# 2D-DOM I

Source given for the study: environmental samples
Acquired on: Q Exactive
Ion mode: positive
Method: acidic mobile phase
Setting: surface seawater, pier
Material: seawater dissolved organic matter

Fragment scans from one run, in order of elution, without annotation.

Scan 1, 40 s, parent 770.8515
430.9139  93
362.9265  211
294.9390  38
226.9516  999
158.9642  487
90.9772  343

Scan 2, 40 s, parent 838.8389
430.9142  185
362.9265  253
294.9385  47
226.9516  999
158.9642  483
90.9772  292

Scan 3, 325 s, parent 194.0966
194.0968  999
135.0441  106
120.0811  19
107.0494  11

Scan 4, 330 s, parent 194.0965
194.0961  999
179.1306  19
135.0442  182
107.0496  13
101.0963  6

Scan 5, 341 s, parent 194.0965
194.0969  999
176.0708  11
135.0442  391
107.0496  33

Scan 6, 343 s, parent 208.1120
208.1122  375
167.0129  116
162.0074  58
143.9969  502
125.9865  169
120.9811  153
102.9707  255
84.9603  999

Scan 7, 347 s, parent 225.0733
225.0735  999
207.1384  167
160.9871  84
151.0754  95
149.0963  118
137.9717  73
113.9641  79
105.0702  69
101.9502  84
99.0445  72

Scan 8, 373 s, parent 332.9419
332.9420  66
301.8996  999
289.8989  45
222.9814  154
220.9836  134

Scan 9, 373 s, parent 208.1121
208.1121  999
167.0127  53
162.0073  29
143.9969  230
125.9864  83
120.9810  74
102.9706  120
84.9603  474

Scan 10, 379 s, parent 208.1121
208.1122  789
167.0127  113
162.0073  63
143.9968  459
125.9864  179
120.9810  154
102.9706  254
84.9603  999

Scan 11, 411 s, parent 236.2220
159.0805  133
159.0654  999

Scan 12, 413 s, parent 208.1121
208.1122  372
167.0128  104
162.0073  56
143.9968  465
134.0601  63
125.9864  174
120.9810  142
102.9706  249
84.9603  999

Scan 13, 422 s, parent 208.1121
208.1122  899
167.0128  130
162.0073  55
143.9969  519
125.9864  182
120.9810  169
102.9707  252
84.9603  999

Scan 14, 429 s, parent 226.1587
226.1591  999
185.0235  54
180.0174  28
162.0075  246
161.9700  26
143.9968  87
134.0126  15
120.9811  14
102.9706  34
84.9603  160

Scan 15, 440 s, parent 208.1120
208.1125  330
167.0128  110
162.0074  53
143.9969  453
125.9864  173
120.9811  148
120.0811  250
102.9707  245
84.9603  999

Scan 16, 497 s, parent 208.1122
208.1123  733
167.0129  109
162.0074  52
143.9969  488
125.9865  177
120.9811  160
102.9707  252
84.9603  999

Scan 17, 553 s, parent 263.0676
263.0683  999
241.8094  255
170.8094  278

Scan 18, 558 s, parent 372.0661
327.0082  87
283.2634  96
251.0007  209
174.9924  389
98.9847  999

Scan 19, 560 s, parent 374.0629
329.0069  77
310.1317  29
287.1166  179
269.1064  44
252.9970  183
251.0003  82
176.9887  131
174.9921  330
98.9847  999
90.9771  43

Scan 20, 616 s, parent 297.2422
297.2404  999
279.2318  536
233.0600  334
223.0754  347
195.0803  211
167.0854  268
163.0758  291
135.0806  306
109.1016  412
107.0859  365

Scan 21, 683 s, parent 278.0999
278.1001  999
263.0754  29
256.9851  26
235.1368  29
206.9015  22
147.8370  23
79.0421  19

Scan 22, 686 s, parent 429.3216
429.3219  233
220.0822  50
197.0663  454
194.0302  75
179.0555  92
171.0141  999
155.0192  146
153.0034  105
97.1016  25
83.0863  24

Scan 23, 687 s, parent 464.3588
429.3218  999
411.3105  31
220.0822  76
197.0663  700
194.0305  63
179.0553  153
171.0141  885
155.0191  119
153.0035  144
83.0861  29

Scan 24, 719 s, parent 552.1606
369.0862  769
313.0779  223
299.0617  719
297.0829  188
295.0670  999
283.0309  436
239.0588  185
227.0226  217
225.0430  577
223.0639  739

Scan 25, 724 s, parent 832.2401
373.0821  139
359.0293  224
355.0706  999
344.9772  140
299.0623  861
285.0101  411
239.0958  576
225.0430  219
167.0556  337
91.0580  652

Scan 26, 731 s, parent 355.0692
355.0700  591
303.0202  230
285.0096  765
283.0878  72
268.9788  218
217.1974  51
122.0121  49
114.0737  214
97.9384  48
91.0579  999

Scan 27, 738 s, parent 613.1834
358.0682  151
357.0679  148
356.0706  419
355.0701  250
300.0624  916
299.0619  999
285.0095  138
225.0430  259
223.0638  245
91.0580  313

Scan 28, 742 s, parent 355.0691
355.0700  655
303.0210  262
285.0097  573
268.9787  233
182.9728  32
154.9964  36
114.0735  188
109.0294  34
93.0371  40
91.0580  999

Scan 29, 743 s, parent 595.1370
373.0806  64
355.0699  373
299.0617  999
285.0098  165
283.0309  92
281.0508  100
227.0222  65
225.0429  244
223.0637  185
91.0580  167

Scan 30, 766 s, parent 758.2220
415.0350  165
359.0291  412
355.0696  159
344.9769  179
299.0619  999
239.0947  267
225.0430  194
167.0556  320
149.0452  122
91.0579  384
